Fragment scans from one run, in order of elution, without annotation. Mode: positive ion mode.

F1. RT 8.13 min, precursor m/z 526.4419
89.0618 (47), 133.0888 (100), 134.0926 (8), 177.1158 (39), 178.1172 (5), 221.1448 (5), 239.1545 (8), 283.1810 (9), 327.2089 (63), 328.2132 (12)

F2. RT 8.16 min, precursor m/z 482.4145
85.1045 (7), 89.0622 (46), 133.0895 (100), 134.0932 (7), 177.1165 (29), 195.1274 (14), 239.1525 (7), 283.1799 (58), 284.1830 (6), 337.2117 (8)

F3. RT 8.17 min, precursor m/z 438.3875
89.0618 (75), 133.0892 (100), 151.0994 (13), 177.1141 (21), 195.1254 (12), 239.1542 (58), 240.1630 (5), 337.2110 (11)

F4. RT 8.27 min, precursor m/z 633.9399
87.0471 (12), 89.0622 (53), 102.0712 (16), 117.0939 (11), 129.0935 (16), 133.0885 (100), 144.0803 (23), 166.0971 (13), 177.1158 (46), 333.1985 (14)

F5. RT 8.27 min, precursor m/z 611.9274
89.0617 (43), 103.0770 (11), 124.0827 (14), 129.0939 (11), 133.0891 (100), 144.0793 (23), 166.0936 (23), 177.1156 (77), 221.1432 (15), 333.1923 (14)

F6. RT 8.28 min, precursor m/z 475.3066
147.1196 (4), 251.0527 (81), 252.0571 (11), 307.1167 (100), 308.1202 (17), 363.1803 (100), 364.1799 (23), 419.2495 (8)

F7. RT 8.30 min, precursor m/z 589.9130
89.0620 (93), 133.0892 (100), 144.0840 (17), 147.1061 (20), 166.0932 (20), 177.1169 (73), 178.1178 (15), 184.0774 (21), 221.1431 (15), 491.3857 (16)

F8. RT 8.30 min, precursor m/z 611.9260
89.0625 (61), 103.0773 (16), 124.0834 (17), 129.0948 (24), 133.0887 (100), 144.0826 (20), 147.1095 (19), 177.1170 (59), 188.1081 (22), 191.1281 (17)

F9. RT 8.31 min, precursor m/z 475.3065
251.0514 (70), 252.0565 (12), 307.1160 (92), 308.1169 (13), 363.1794 (100), 364.1819 (28), 365.1931 (5)

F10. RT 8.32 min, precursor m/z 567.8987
89.0625 (42), 133.0893 (100), 144.0803 (33), 166.0946 (15), 177.1158 (50), 221.1458 (20), 333.1924 (17), 377.2200 (16), 421.2556 (11), 566.3868 (14)

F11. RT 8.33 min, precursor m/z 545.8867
85.1030 (11), 89.0629 (40), 102.0714 (12), 124.0863 (14), 133.0888 (100), 144.0805 (28), 177.1137 (35), 221.1434 (13), 333.1940 (25), 377.2218 (15)

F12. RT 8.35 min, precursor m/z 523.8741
89.0616 (31), 133.0890 (100), 144.0794 (15), 166.0911 (19), 177.1159 (37), 184.0780 (22), 188.1069 (16), 333.1927 (20), 377.2172 (16), 419.2371 (17)

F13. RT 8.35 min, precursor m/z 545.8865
89.0623 (79), 102.0709 (15), 133.0888 (100), 134.0923 (13), 144.0798 (20), 177.1142 (37), 227.1349 (13), 289.1720 (12), 333.1912 (19), 377.2193 (26)

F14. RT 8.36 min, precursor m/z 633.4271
87.0465 (6), 89.0631 (23), 103.0764 (10), 133.0889 (46), 147.1044 (17), 177.1146 (14), 191.1327 (9), 221.1434 (9), 283.2682 (100), 284.2726 (19)

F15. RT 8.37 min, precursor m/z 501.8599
89.0624 (52), 124.0839 (21), 133.0890 (100), 134.0896 (15), 144.0812 (37), 166.0947 (27), 177.1147 (54), 331.1810 (17), 333.1943 (35), 481.2583 (15)

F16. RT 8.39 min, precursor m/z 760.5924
89.0622 (26), 133.0893 (49), 134.0916 (5), 147.1039 (8), 177.1160 (24), 184.0775 (100), 191.1326 (5), 221.1416 (4), 547.3439 (15), 760.5890 (17)

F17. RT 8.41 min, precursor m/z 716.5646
89.0620 (36), 103.0781 (6), 133.0892 (100), 147.1045 (15), 177.1156 (46), 184.0768 (20), 221.1444 (8), 503.3152 (39), 504.3182 (10), 716.5640 (23)

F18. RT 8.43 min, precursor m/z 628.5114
87.0462 (5), 89.0620 (53), 133.0891 (100), 134.0915 (7), 177.1154 (47), 221.1425 (7), 371.2318 (6), 415.2616 (54), 416.2673 (7), 628.5073 (9)

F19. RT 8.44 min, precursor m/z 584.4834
89.0620 (33), 133.0891 (100), 134.0919 (5), 177.1162 (45), 221.1405 (9), 327.2096 (7), 371.2343 (57), 372.2399 (12), 373.2370 (5), 584.4864 (5)

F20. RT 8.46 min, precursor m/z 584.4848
89.0623 (51), 133.0891 (100), 134.0932 (8), 177.1163 (39), 195.1273 (4), 221.1455 (7), 283.1830 (5), 327.2100 (8), 371.2356 (62), 372.2369 (10)

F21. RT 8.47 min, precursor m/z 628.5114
89.0622 (45), 133.0891 (100), 134.0935 (10), 147.1062 (8), 177.1161 (47), 191.1316 (11), 221.1427 (8), 415.2627 (35), 416.2699 (15), 628.5142 (8)

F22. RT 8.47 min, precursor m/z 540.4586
89.0626 (36), 133.0885 (100), 134.0913 (10), 177.1156 (35), 178.1227 (4), 221.1420 (6), 239.1531 (7), 283.1821 (12), 327.2079 (72), 328.2126 (16)

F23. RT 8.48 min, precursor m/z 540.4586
89.0622 (53), 133.0889 (100), 134.0914 (10), 177.1166 (32), 195.1287 (4), 221.1436 (8), 239.1550 (5), 283.1817 (6), 327.2084 (57), 328.2122 (7)

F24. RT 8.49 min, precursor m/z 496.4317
89.0620 (51), 133.0888 (100), 134.0906 (8), 151.0999 (6), 177.1154 (42), 178.1214 (4), 195.1255 (6), 239.1543 (11), 283.1805 (75), 284.1820 (9)

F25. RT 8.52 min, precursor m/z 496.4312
89.0623 (40), 133.0880 (100), 134.0917 (5), 177.1146 (27), 184.0796 (7), 195.1261 (7), 239.1555 (11), 283.1819 (64), 284.1845 (7), 305.1601 (5)

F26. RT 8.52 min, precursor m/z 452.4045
89.0629 (44), 133.0887 (100), 134.0942 (7), 151.1015 (7), 177.1155 (26), 195.1278 (9), 239.1555 (81), 240.1604 (10)

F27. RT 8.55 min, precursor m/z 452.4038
85.1044 (15), 89.0619 (62), 133.0890 (100), 151.1007 (24), 177.1179 (22), 195.1266 (22), 239.1535 (97)

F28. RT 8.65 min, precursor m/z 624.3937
309.2873 (2), 393.9799 (2), 413.9869 (2), 455.9984 (2), 476.0052 (2), 478.0016 (4), 540.0189 (10), 558.0300 (3), 622.0437 (100), 624.3911 (3)

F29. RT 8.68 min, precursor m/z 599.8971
89.0618 (10), 103.0761 (4), 133.0887 (19), 147.1050 (4), 177.1147 (3), 265.2596 (5), 309.2329 (4), 309.2862 (100), 310.2904 (27), 311.2924 (4)

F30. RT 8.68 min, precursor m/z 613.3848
89.0632 (9), 133.0888 (9), 309.2869 (10), 359.2626 (14), 377.2729 (50), 378.2794 (12), 577.3680 (14), 595.3730 (28), 596.3817 (12), 613.3843 (100)

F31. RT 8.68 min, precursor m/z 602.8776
89.0621 (11), 133.0899 (15), 147.1047 (10), 161.1227 (4), 309.2850 (98), 310.2893 (23), 311.2869 (5), 435.2277 (5), 599.3881 (4), 602.8765 (100)

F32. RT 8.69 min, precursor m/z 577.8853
87.0464 (3), 119.0876 (4), 121.1066 (4), 133.0891 (8), 147.1059 (3), 177.1163 (3), 265.2600 (4), 309.2856 (100), 310.2896 (20), 479.2581 (3)

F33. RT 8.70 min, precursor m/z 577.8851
89.0622 (10), 99.0470 (5), 133.0877 (10), 177.1131 (5), 265.2585 (4), 309.2857 (100), 310.2883 (23), 311.2911 (5), 349.1910 (3), 435.2280 (4)

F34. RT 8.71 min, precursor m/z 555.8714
89.0633 (4), 109.1063 (3), 133.0878 (13), 149.1338 (3), 155.0741 (3), 265.2600 (4), 309.2166 (3), 309.2862 (100), 310.2898 (28), 311.2917 (4)

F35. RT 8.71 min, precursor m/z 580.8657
87.0462 (5), 89.0621 (8), 133.0887 (11), 147.1031 (3), 177.1181 (4), 309.2854 (72), 310.2879 (16), 435.2402 (3), 479.2581 (4), 580.8640 (100)

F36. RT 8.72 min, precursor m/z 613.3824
89.0614 (20), 133.0896 (36), 177.1160 (14), 309.2832 (18), 359.2624 (12), 377.2751 (57), 577.3613 (23), 578.3659 (16), 595.3771 (38), 613.3817 (100)

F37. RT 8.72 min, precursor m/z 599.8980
89.0617 (19), 103.0777 (7), 133.0903 (28), 147.1065 (7), 151.0867 (9), 177.1219 (9), 191.1337 (6), 309.2856 (100), 310.2894 (29), 365.1181 (8)

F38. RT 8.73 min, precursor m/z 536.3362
121.1053 (4), 133.0896 (2), 135.1212 (3), 265.2581 (3), 309.2855 (62), 310.2890 (14), 311.2919 (3), 365.1077 (3), 533.3593 (2), 536.3356 (100)

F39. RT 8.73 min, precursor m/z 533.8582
83.0895 (4), 87.0477 (4), 89.0625 (3), 99.0478 (5), 133.0895 (6), 135.1195 (3), 247.2463 (4), 309.2854 (100), 310.2888 (32), 311.2901 (5)

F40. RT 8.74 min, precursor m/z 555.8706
87.0471 (4), 89.0628 (7), 133.0876 (8), 149.1271 (3), 177.1174 (7), 265.2513 (6), 309.2851 (100), 310.2897 (23), 479.2542 (4), 553.3846 (4)

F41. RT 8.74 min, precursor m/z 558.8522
89.0623 (11), 121.1005 (5), 133.0893 (16), 265.2592 (6), 309.2874 (100), 310.2897 (21), 365.1184 (4), 521.2705 (4), 558.8515 (89)

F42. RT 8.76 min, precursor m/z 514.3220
87.0492 (3), 89.0644 (4), 121.1021 (3), 135.1196 (4), 309.2864 (62), 310.2876 (13), 514.3231 (100)

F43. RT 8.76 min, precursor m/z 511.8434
81.0742 (7), 133.0885 (14), 309.2858 (100), 310.2877 (25), 509.3511 (6)

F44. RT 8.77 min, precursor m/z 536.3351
89.0639 (8), 93.0703 (4), 95.0874 (6), 133.0874 (8), 177.1188 (6), 266.2652 (5), 309.2853 (100), 310.2894 (26), 533.3602 (4), 536.3366 (64)

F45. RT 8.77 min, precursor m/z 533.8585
89.0645 (5), 95.0862 (6), 133.0857 (5), 309.2874 (100), 310.2911 (19), 393.2178 (6)

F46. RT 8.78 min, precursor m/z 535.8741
81.0729 (4), 89.0606 (7), 121.1026 (3), 133.0887 (9), 135.1187 (4), 177.1186 (6), 309.2862 (100), 310.2884 (17), 349.1898 (3), 437.2453 (3)

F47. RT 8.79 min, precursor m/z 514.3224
89.0625 (5), 95.0869 (5), 149.1375 (5), 309.2858 (100), 310.2901 (18), 311.2864 (4), 349.1902 (5), 393.2166 (5), 397.2384 (6), 514.3234 (12)

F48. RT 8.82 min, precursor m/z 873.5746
89.0616 (4), 103.0769 (2), 133.0900 (9), 147.1046 (4), 177.1163 (5), 184.0760 (5), 235.1582 (2), 309.2835 (6), 310.2893 (6), 873.5711 (100)

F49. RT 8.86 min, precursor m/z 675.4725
89.0626 (45), 103.0778 (19), 133.0886 (91), 147.1061 (38), 177.1160 (28), 311.3008 (63), 312.3059 (21), 672.4473 (69), 672.9480 (19), 675.4775 (100)

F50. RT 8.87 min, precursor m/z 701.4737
89.0620 (60), 103.0786 (24), 129.0921 (25), 133.0884 (100), 147.1039 (46), 177.1166 (43), 191.1326 (33), 311.3000 (40), 698.4671 (32), 699.4625 (19)

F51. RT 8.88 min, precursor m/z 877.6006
89.0617 (4), 133.0900 (10), 147.1044 (7), 177.1166 (6), 184.0760 (12), 309.2847 (13), 310.2876 (10), 873.5707 (3), 874.5797 (5), 877.6022 (100)

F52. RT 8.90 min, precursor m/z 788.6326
89.0617 (4), 133.0883 (11), 177.1171 (4), 184.0774 (100), 185.0798 (7), 191.1313 (5), 309.2855 (10), 310.2892 (6), 605.5593 (10), 788.6331 (12)

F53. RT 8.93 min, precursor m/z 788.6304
89.0618 (3), 133.0884 (6), 147.1039 (3), 177.1161 (3), 184.0773 (100), 185.0800 (5), 309.2869 (3), 310.2885 (3), 605.5621 (7), 788.6312 (11)

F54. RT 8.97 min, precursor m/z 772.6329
89.0622 (13), 103.0770 (4), 133.0885 (26), 143.1093 (4), 147.1052 (10), 177.1165 (9), 184.0777 (100), 185.0783 (5), 191.1321 (7), 772.6382 (7)

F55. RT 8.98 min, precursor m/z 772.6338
89.0618 (10), 103.0788 (4), 129.0933 (5), 133.0883 (20), 147.1045 (10), 177.1158 (9), 184.0769 (100), 185.0799 (5), 191.1315 (5), 772.6396 (8)

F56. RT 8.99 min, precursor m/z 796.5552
89.0625 (12), 101.0620 (4), 133.0889 (25), 147.1057 (10), 177.1163 (11), 184.0777 (100), 185.0795 (4), 191.1312 (8), 778.5504 (9), 779.5582 (4)

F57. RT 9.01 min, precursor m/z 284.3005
102.0922 (7), 115.0572 (7), 135.0478 (16), 143.0507 (9), 144.1413 (3), 171.0502 (4), 173.0628 (5), 201.0583 (36), 202.0583 (5), 284.3009 (100)

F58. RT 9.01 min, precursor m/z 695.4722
89.0622 (47), 101.0628 (13), 103.0781 (22), 129.0954 (14), 133.0891 (100), 143.1099 (16), 147.1046 (56), 177.1154 (40), 191.1324 (42), 205.1479 (17)

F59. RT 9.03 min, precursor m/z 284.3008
88.0770 (3), 97.0638 (2), 102.0946 (7), 115.0562 (5), 135.0466 (9), 143.0509 (4), 171.0471 (4), 201.0578 (27), 202.0617 (3), 284.3004 (100)

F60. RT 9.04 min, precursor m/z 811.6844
89.0619 (6), 133.0891 (12), 146.9851 (7), 147.1043 (7), 184.0770 (100), 185.0803 (7), 191.1308 (5), 627.5422 (6), 751.5357 (6), 811.6846 (5)

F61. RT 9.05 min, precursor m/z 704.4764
89.0626 (54), 103.0782 (24), 129.0948 (15), 133.0891 (100), 143.1094 (15), 147.1050 (56), 151.0869 (25), 177.1176 (56), 184.0752 (16), 191.1320 (30)

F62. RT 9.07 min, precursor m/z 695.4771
89.0615 (62), 101.0614 (15), 103.0774 (20), 129.0913 (20), 133.0887 (100), 143.1094 (18), 147.1047 (47), 177.1159 (30), 191.1318 (32), 199.0953 (15)

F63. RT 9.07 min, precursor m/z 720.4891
87.0458 (17), 89.0621 (58), 103.0767 (34), 129.0942 (23), 133.0892 (100), 147.1046 (45), 177.1163 (44), 184.0781 (90), 191.1324 (32), 205.1478 (18)

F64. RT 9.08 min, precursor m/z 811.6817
89.0628 (8), 133.0894 (11), 146.9858 (9), 147.1047 (5), 177.1161 (5), 184.0773 (100), 185.0807 (7), 191.1330 (4), 627.5453 (9), 751.5375 (8)

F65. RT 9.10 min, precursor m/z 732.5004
89.0622 (71), 103.0783 (34), 133.0885 (100), 143.1099 (18), 147.1044 (63), 177.1159 (72), 184.0773 (36), 191.1323 (43), 205.1471 (17), 339.2959 (21)

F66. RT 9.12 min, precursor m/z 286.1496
115.0577 (9), 135.0473 (44), 143.0537 (17), 159.0440 (7), 171.0469 (25), 173.0662 (11), 201.0588 (100), 202.0639 (9), 284.3021 (8), 286.1494 (20)

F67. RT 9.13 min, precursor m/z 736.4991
89.0617 (43), 101.0629 (17), 133.0895 (100), 147.1044 (59), 177.1167 (45), 184.0762 (18), 191.1326 (31), 381.3039 (21), 597.4988 (23), 736.5085 (20)

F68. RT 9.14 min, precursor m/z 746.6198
89.0621 (14), 103.0772 (5), 129.0939 (7), 133.0888 (26), 147.1052 (14), 177.1150 (13), 184.0772 (100), 185.0800 (6), 191.1318 (6), 746.6128 (10)

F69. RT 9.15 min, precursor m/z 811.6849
89.0614 (7), 133.0893 (12), 146.9841 (10), 147.1030 (7), 177.1144 (7), 184.0770 (100), 185.0786 (5), 605.5648 (4), 627.5446 (7), 751.5388 (9)

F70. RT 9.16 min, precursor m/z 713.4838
89.0620 (82), 101.0626 (19), 103.0784 (25), 129.0937 (25), 133.0891 (100), 143.1112 (17), 147.1050 (53), 177.1157 (41), 178.1181 (17), 191.1331 (41)

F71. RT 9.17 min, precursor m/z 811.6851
89.0620 (9), 133.0889 (12), 146.9849 (8), 147.1038 (6), 177.1163 (6), 184.0773 (100), 185.0809 (5), 605.5601 (5), 627.5441 (7), 751.5386 (9)

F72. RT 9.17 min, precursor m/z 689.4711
89.0622 (46), 103.0770 (19), 129.0946 (18), 133.0892 (100), 143.1100 (25), 147.1039 (42), 177.1150 (47), 191.1309 (22), 205.1477 (17), 235.1554 (14)

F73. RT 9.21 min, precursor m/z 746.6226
89.0618 (15), 129.0938 (5), 133.0886 (25), 147.1048 (14), 151.0889 (4), 177.1168 (11), 184.0772 (100), 185.0791 (6), 191.1308 (6), 746.6237 (8)

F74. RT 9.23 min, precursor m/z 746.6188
89.0621 (20), 103.0779 (6), 133.0892 (30), 147.1035 (13), 177.1164 (14), 184.0769 (100), 185.0804 (8), 191.1316 (9), 205.1483 (6), 746.6156 (8)

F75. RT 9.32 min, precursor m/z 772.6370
89.0620 (18), 103.0786 (8), 129.0947 (7), 133.0887 (41), 147.1041 (21), 177.1150 (16), 180.1093 (6), 184.0771 (100), 191.1328 (14), 772.6328 (9)

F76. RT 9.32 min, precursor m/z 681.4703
89.0616 (64), 103.0785 (35), 129.0932 (17), 131.0915 (19), 133.0884 (100), 147.1043 (42), 161.1198 (15), 177.1154 (59), 191.1331 (38), 205.1474 (17)

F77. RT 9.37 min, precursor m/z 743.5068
89.0619 (31), 101.0619 (7), 103.0778 (13), 133.0887 (46), 147.1047 (26), 158.0959 (7), 177.1166 (26), 184.0771 (100), 191.1325 (14), 743.5106 (15)

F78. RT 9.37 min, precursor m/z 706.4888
89.0618 (54), 103.0780 (27), 133.0884 (100), 143.1089 (15), 147.1035 (43), 158.0958 (15), 177.1165 (61), 184.0777 (26), 191.1319 (36), 205.1476 (14)

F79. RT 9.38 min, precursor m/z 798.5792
89.0622 (11), 103.0784 (4), 133.0881 (15), 147.1041 (8), 177.1140 (7), 184.0771 (100), 185.0811 (7), 191.1310 (5), 780.5659 (7), 796.5576 (6)

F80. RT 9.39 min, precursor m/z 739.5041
89.0619 (64), 101.0628 (14), 103.0778 (32), 129.0933 (17), 133.0886 (100), 147.1048 (58), 161.1208 (16), 177.1152 (49), 184.0769 (25), 191.1314 (34)

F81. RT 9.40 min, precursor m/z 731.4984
89.0626 (59), 103.0785 (24), 129.0936 (20), 133.0892 (100), 147.1041 (48), 177.1171 (39), 180.1111 (13), 184.0772 (25), 191.1317 (25), 205.1480 (13)

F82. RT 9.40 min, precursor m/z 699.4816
89.0621 (67), 103.0778 (28), 133.0885 (100), 147.1049 (42), 177.1163 (35), 191.1317 (21), 205.1483 (15), 213.1163 (13), 697.4576 (13), 699.4728 (13)

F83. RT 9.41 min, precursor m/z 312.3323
88.0785 (16), 310.3162 (36), 312.3332 (100)

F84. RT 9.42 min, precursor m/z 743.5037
89.0614 (33), 103.0769 (12), 129.0936 (9), 133.0884 (60), 147.1043 (23), 158.0958 (9), 177.1156 (26), 184.0774 (100), 191.1311 (15), 311.3010 (17)

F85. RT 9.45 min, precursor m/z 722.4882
89.0624 (66), 103.0782 (27), 129.0925 (18), 133.0885 (100), 143.1108 (15), 147.1035 (45), 158.0950 (20), 177.1137 (45), 184.0771 (63), 191.1329 (33)

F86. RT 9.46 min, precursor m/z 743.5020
89.0623 (36), 103.0773 (15), 133.0884 (61), 147.1046 (29), 158.0952 (12), 161.1188 (8), 177.1159 (27), 180.1094 (8), 184.0767 (100), 191.1306 (20)

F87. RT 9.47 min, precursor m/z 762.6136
87.0467 (2), 89.0622 (8), 103.0789 (3), 133.0880 (14), 147.1043 (6), 177.1159 (6), 184.0767 (100), 185.0801 (6), 191.1308 (4), 762.6138 (10)

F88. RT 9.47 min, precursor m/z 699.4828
89.0618 (55), 103.0780 (22), 129.0943 (16), 133.0880 (100), 147.1047 (42), 177.1147 (37), 180.1086 (16), 191.1313 (25), 311.2997 (23), 699.4848 (64)

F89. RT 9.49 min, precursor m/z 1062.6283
152.0741 (7), 220.0416 (14), 250.0520 (4), 466.1396 (7), 597.4973 (100), 598.5018 (41), 599.5043 (9), 816.5320 (13), 817.5334 (8), 1062.6318 (7)

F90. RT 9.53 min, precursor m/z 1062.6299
152.0749 (5), 220.0411 (15), 250.0519 (5), 466.1388 (8), 597.4985 (100), 598.5020 (41), 599.5054 (10), 816.5283 (21), 817.5333 (9), 1062.6313 (6)

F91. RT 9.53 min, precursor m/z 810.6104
89.0621 (22), 133.0883 (34), 146.9840 (17), 147.1045 (16), 177.1156 (15), 184.0767 (100), 191.1305 (10), 627.5453 (14), 751.5349 (15), 810.6108 (32)

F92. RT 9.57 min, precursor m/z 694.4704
89.0621 (62), 101.0599 (13), 103.0772 (22), 129.0943 (12), 133.0892 (100), 147.1053 (52), 177.1167 (51), 191.1328 (25), 205.1474 (15), 692.4844 (18)

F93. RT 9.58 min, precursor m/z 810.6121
89.0623 (18), 133.0884 (30), 146.9842 (14), 147.1049 (14), 177.1154 (11), 184.0771 (100), 191.1306 (11), 627.5420 (13), 751.5350 (14), 810.6144 (27)

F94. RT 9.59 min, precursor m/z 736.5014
89.0619 (58), 103.0782 (17), 129.0929 (12), 133.0883 (100), 147.1046 (46), 173.1023 (13), 177.1160 (40), 184.0767 (12), 191.1304 (23), 235.1550 (13)

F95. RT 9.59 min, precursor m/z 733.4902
89.0620 (57), 103.0776 (22), 129.0924 (17), 133.0882 (100), 147.1048 (45), 177.1145 (37), 180.1075 (11), 184.0768 (22), 191.1315 (30), 205.1485 (12)

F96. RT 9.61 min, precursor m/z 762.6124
89.0614 (10), 103.0777 (4), 129.0924 (2), 133.0880 (15), 147.1043 (8), 177.1162 (7), 184.0768 (100), 185.0791 (6), 191.1321 (5), 762.6130 (9)

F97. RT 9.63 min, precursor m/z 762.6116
89.0620 (11), 101.0611 (2), 103.0778 (5), 133.0881 (18), 147.1042 (8), 177.1152 (7), 184.0768 (100), 185.0791 (5), 191.1309 (5), 762.6132 (8)

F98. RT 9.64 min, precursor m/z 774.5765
89.0618 (15), 103.0775 (6), 133.0886 (24), 147.1037 (10), 177.1152 (11), 184.0769 (100), 185.0799 (7), 191.1318 (8), 756.5644 (13), 757.5695 (5)

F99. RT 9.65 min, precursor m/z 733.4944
89.0620 (84), 103.0779 (27), 133.0883 (100), 147.1044 (51), 151.0878 (15), 177.1157 (50), 184.0771 (25), 191.1306 (29), 199.0995 (15), 205.1474 (17)

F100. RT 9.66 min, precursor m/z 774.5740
89.0619 (14), 103.0771 (6), 133.0887 (25), 147.1044 (12), 177.1156 (11), 184.0770 (100), 185.0800 (5), 191.1313 (8), 756.5651 (13), 757.5670 (7)

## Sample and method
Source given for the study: food metagenome
Acquired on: maXis
Run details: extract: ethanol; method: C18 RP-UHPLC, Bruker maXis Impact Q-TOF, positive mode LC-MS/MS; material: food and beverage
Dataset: Global Foodomics dataset 3500
